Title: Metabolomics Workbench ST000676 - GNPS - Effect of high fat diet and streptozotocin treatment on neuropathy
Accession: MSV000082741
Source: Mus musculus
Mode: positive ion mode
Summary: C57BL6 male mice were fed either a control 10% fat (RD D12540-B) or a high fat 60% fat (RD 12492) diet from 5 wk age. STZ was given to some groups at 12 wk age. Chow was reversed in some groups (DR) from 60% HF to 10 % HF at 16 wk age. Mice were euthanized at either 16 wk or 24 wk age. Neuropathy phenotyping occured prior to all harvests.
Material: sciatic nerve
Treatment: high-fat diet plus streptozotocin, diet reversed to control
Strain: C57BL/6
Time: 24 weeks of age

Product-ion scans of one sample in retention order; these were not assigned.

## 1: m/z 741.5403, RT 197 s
m/z	rel. int.
397.2837	48
397.2959	75
413.2581	75
413.2783	49
414.2674	75
626.5320	40
659.2961	74
681.4148	42
681.5166	100
682.4837	42

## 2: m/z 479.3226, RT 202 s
m/z	rel. int.
59.0630	15
88.1127	100
89.1164	22
479.3264	71

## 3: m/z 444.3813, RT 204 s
m/z	rel. int.
59.0633	28
185.1191	5
310.2072	2
323.2133	3
324.2267	7
384.2528	2
399.2586	2
409.3807	3
427.3405	4
444.3783	100

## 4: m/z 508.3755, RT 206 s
m/z	rel. int.
88.1122	31
118.1022	4
118.1240	14
184.0669	7
357.2277	4
367.2808	28
464.3322	2
467.3419	2
508.3718	100

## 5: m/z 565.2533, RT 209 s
m/z	rel. int.
215.1425	6
223.0464	7
223.0594	5
279.1104	9
335.1849	2
425.3321	7
453.1177	6
503.2107	3
509.1797	35
565.2500	100

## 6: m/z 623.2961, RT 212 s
m/z	rel. int.
59.0627	6
233.0752	2
301.1388	1
345.1591	1
413.2724	2
563.0302	1
563.2044	2
563.2220	1
579.1675	1
623.3019	100

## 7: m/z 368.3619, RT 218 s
m/z	rel. int.
59.0624	98
88.1133	33
89.1163	14
266.9761	4
293.2818	4
310.3078	9
323.3141	4
351.2408	5
351.3329	4
368.3635	100

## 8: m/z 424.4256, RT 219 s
m/z	rel. int.
70.0668	8
239.1507	6
323.2247	7
336.3252	7
338.3409	9
367.3670	4
381.3845	25
407.3242	2
407.3448	5
424.4247	100

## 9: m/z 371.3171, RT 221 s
m/z	rel. int.
59.0630	28
101.0649	15
111.0434	25
129.0526	49
147.0621	15
259.2011	11
268.9793	28
311.3116	29
312.2935	34
371.3115	100

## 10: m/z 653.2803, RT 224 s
m/z	rel. int.
329.0986	1
409.0629	2
523.1943	2
524.2048	4
541.1569	9
580.2655	8
597.2199	19
635.3167	1
636.3295	36
653.2805	100

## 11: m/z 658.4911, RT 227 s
m/z	rel. int.
133.0632	1
133.0691	1
133.0838	1
177.0898	21
221.1182	1
459.2624	3
597.2415	1
623.4575	1
641.3743	1
658.4857	100

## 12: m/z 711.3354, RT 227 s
m/z	rel. int.
59.0613	3
266.9778	22
321.3281	4
413.2575	9
414.2715	8
651.1526	5
651.2560	4
651.3014	3
651.3577	11
711.3354	100

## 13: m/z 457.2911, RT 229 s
m/z	rel. int.
173.0403	10
285.1672	16
289.1035	10
323.2187	16
323.2420	8
345.1599	31
397.2956	100
401.2238	59
439.3775	10
440.2769	15

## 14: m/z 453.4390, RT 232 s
m/z	rel. int.
59.0628	100
62.9842	12
119.0846	24
133.0838	10
289.0021	19
352.2557	12
393.1041	30
395.1720	17
436.3533	38
436.3744	46

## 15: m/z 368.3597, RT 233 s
m/z	rel. int.
59.0629	15
88.1126	54
89.1170	45
90.1207	5
101.0640	6
323.3189	16
350.3429	5
351.2562	9
351.3243	27
368.3607	100

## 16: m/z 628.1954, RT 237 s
m/z	rel. int.
223.0636	22
266.9995	14
281.0524	16
341.0178	18
355.0693	77
371.1008	100
429.0898	12
445.1211	33
611.1719	9
628.1943	91

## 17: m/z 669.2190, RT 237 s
m/z	rel. int.
59.0634	15
219.1739	21
279.0904	11
279.1123	5
413.2619	3
414.2653	4
571.4651	3
596.3729	5
608.8753	3
669.2202	100

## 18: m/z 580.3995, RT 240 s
m/z	rel. int.
119.0863	17
184.0740	3
301.0727	2
301.1394	91
302.1435	100
429.3033	4
562.3918	3
563.3710	52
580.4013	75

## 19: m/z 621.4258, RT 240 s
m/z	rel. int.
59.0644	4
184.0717	17
413.2639	3
491.3706	5
526.2222	3
538.2701	3
556.2799	3
561.1976	2
561.3480	3
621.4250	100

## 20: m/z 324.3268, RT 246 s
m/z	rel. int.
86.0971	2
149.0226	39
205.0853	21
240.2381	1
279.0847	2
279.1583	36
282.1536	1
289.2853	1
307.3016	3
324.3261	100

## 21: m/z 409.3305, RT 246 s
m/z	rel. int.
71.0868	3
149.0225	89
150.0257	49
167.0345	12
168.0362	9
262.1642	3
279.1601	6
280.1636	7
392.2870	91
409.3302	100

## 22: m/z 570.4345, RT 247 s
m/z	rel. int.
133.0671	4
177.0897	44
180.0600	1
371.1972	8
413.2572	1
428.9838	2
508.8683	2
510.2430	1
553.3969	5
570.4346	100

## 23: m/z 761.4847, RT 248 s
m/z	rel. int.
179.1058	3
184.0733	2
219.1739	69
632.3327	1
688.3963	3
744.4569	11
761.4832	100

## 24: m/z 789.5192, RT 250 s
m/z	rel. int.
184.0714	6
185.0748	1
397.3022	1
398.2904	1
399.3057	1
413.2851	1
603.5213	1
604.5371	12
772.5726	1
789.5201	100

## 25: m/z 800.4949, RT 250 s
m/z	rel. int.
149.0225	7
167.0345	3
279.1548	3
391.2824	18
392.2869	31
393.2889	16
413.2699	3
685.6179	3
782.5535	4
800.5017	100

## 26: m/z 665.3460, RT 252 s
m/z	rel. int.
119.0862	8
133.0653	7
237.1631	16
279.1201	6
411.1802	7
429.1887	5
531.2642	3
545.2507	5
550.4828	6
665.3480	100

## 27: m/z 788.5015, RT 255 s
m/z	rel. int.
59.0634	21
184.0726	46
603.5325	100

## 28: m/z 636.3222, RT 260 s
m/z	rel. int.
563.2316	3
589.2822	10
619.2933	100
636.3198	15

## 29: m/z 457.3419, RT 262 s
m/z	rel. int.
59.0624	15
155.0322	9
173.0423	12
257.1896	9
285.1694	19
323.2261	11
397.2921	100
416.2835	10
439.3208	10
440.3757	14

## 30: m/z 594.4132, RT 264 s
m/z	rel. int.
119.0843	23
184.0719	6
443.3018	4
443.3210	6
457.0241	2
457.2959	5
577.3915	87
577.4588	2
594.4166	100

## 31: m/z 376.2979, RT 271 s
m/z	rel. int.
256.9614	4
267.2696	3
285.2760	1
341.1944	1
341.2324	1
341.2687	2
341.3042	20
359.2027	1
359.3137	12
376.2967	100

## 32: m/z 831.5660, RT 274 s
m/z	rel. int.
219.1732	7
231.1746	13
360.3216	2
413.2643	13
441.2985	11
494.2654	3
572.2697	2
646.4949	2
796.5114	2
831.5623	100

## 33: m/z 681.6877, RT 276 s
m/z	rel. int.
59.0629	2
279.1154	3
335.1768	4
344.3512	12
453.1243	5
509.1841	21
565.2493	16
621.3096	100
622.3212	3
681.6848	4

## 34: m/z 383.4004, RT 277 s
m/z	rel. int.
81.0731	4
95.0858	3
157.1020	4
247.2433	3
301.1404	100
309.3137	10
323.2256	4
338.3415	3
365.3195	5
383.3962	72

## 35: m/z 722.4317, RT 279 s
m/z	rel. int.
101.1077	1
102.1284	24
509.1830	2
565.2447	2
621.3101	28
720.1231	1
722.4262	100

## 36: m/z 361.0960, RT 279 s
m/z	rel. int.
147.0197	6
215.1402	12
223.0523	17
229.0047	9
240.9884	7
279.1100	7
301.1405	44
305.0311	17
305.0461	5
361.0967	100

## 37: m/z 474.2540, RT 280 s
m/z	rel. int.
147.0204	10
148.0234	2
165.0304	3
229.0017	3
305.0330	3
361.0964	5
362.0986	7
362.1965	4
417.1582	23
418.1621	100

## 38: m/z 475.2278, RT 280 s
m/z	rel. int.
147.0204	8
147.1190	4
307.0353	3
361.0955	3
362.0940	3
363.1000	6
417.1579	12
418.1611	23
419.1613	100
475.2285	58

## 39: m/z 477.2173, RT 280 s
m/z	rel. int.
215.1431	8
223.0531	13
243.1725	3
271.2044	15
279.1136	22
305.0350	12
335.1764	46
361.0942	33
417.1594	100
477.2180	7

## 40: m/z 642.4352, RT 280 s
m/z	rel. int.
119.0851	11
385.2957	15
487.3436	9
505.3526	24
512.1927	7
513.1918	11
569.2582	12
625.3201	100
625.4054	62
642.4342	41

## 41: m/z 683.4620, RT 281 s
m/z	rel. int.
336.1818	2
509.1851	3
510.1861	11
511.1888	15
566.2490	7
567.2507	17
621.3126	5
622.3115	22
623.3155	100
683.4624	7

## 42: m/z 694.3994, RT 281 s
m/z	rel. int.
74.0983	10
509.1887	1
565.2386	1
579.5351	3
621.3051	11
622.3150	2
692.1927	1
694.3957	100

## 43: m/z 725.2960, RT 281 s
m/z	rel. int.
624.3160	4
643.2897	100
684.2390	12
725.2876	67

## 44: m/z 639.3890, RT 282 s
m/z	rel. int.
335.1770	8
336.1808	10
453.1216	8
454.1256	10
509.1837	17
510.1869	24
565.2465	11
566.2488	34
621.3095	11
622.3115	100

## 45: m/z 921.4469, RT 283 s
m/z	rel. int.
301.1404	17
643.2913	100
921.4426	74

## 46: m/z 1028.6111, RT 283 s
m/z	rel. int.
391.2843	2
509.1838	3
565.2466	7
621.3095	100
638.3352	47
1028.6123	21

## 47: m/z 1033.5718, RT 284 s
m/z	rel. int.
413.2654	33
643.2915	65
1033.5664	100

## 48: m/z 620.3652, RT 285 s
m/z	rel. int.
271.2070	12
335.1755	23
415.1360	11
433.1481	18
509.1806	100
525.2224	22
537.2571	19
565.2456	72
585.3336	20
602.4363	14

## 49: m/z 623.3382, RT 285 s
m/z	rel. int.
223.0524	17
224.0553	14
280.1182	14
336.1807	14
454.1248	19
455.1281	32
510.1885	58
511.1917	100
566.2499	24
567.2535	79

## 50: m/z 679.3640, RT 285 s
m/z	rel. int.
59.0635	25
335.1788	1
453.1213	1
509.1849	3
565.2468	2
621.3090	16
677.2003	4
679.3612	100

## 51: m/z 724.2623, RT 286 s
m/z	rel. int.
102.1285	21
103.1316	7
510.1886	3
511.1911	4
566.2540	4
621.3067	14
622.3112	35
623.3132	100
683.2266	59
724.2579	34

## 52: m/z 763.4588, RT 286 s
m/z	rel. int.
143.1173	17
143.1543	100
184.0737	6
578.5115	3
578.5462	3
621.3044	5
643.2909	13
703.3004	43
721.3220	5
722.2539	5

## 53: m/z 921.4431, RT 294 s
m/z	rel. int.
301.1409	30
643.2899	99
921.4435	100

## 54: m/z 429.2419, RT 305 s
m/z	rel. int.
59.0620	1
165.0907	7
279.2632	1
295.1901	1
368.9776	1
383.3315	15
384.3727	1
411.3689	1
412.3600	2
429.2389	100

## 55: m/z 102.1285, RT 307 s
m/z	rel. int.
58.0675	3
60.0470	100
60.0827	23
84.0819	2
102.1275	71

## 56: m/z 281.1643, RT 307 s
m/z	rel. int.
121.0277	3
122.0309	3
123.0340	3
149.0225	49
150.0261	73
151.0282	100
205.0871	4
206.0886	6
207.0919	16
281.1649	22

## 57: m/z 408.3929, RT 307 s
m/z	rel. int.
71.0871	3
113.1308	2
149.0225	100
167.0338	14
261.1507	5
279.1573	9
334.3091	2
391.2847	58
391.3626	3
408.3926	37

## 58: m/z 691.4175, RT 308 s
m/z	rel. int.
301.1406	29
413.2645	100
548.4741	5
576.5014	2
691.4097	55

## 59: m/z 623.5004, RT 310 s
m/z	rel. int.
119.0852	4
120.0901	2
438.1329	2
494.1876	3
511.1858	4
550.2619	4
567.2587	2
606.3085	13
606.4190	17
623.5052	100

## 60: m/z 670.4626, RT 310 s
m/z	rel. int.
119.0856	15
239.2356	7
239.2499	9
385.2945	31
501.3532	14
519.3662	65
625.4198	6
653.4558	100
653.4978	25
670.4609	78
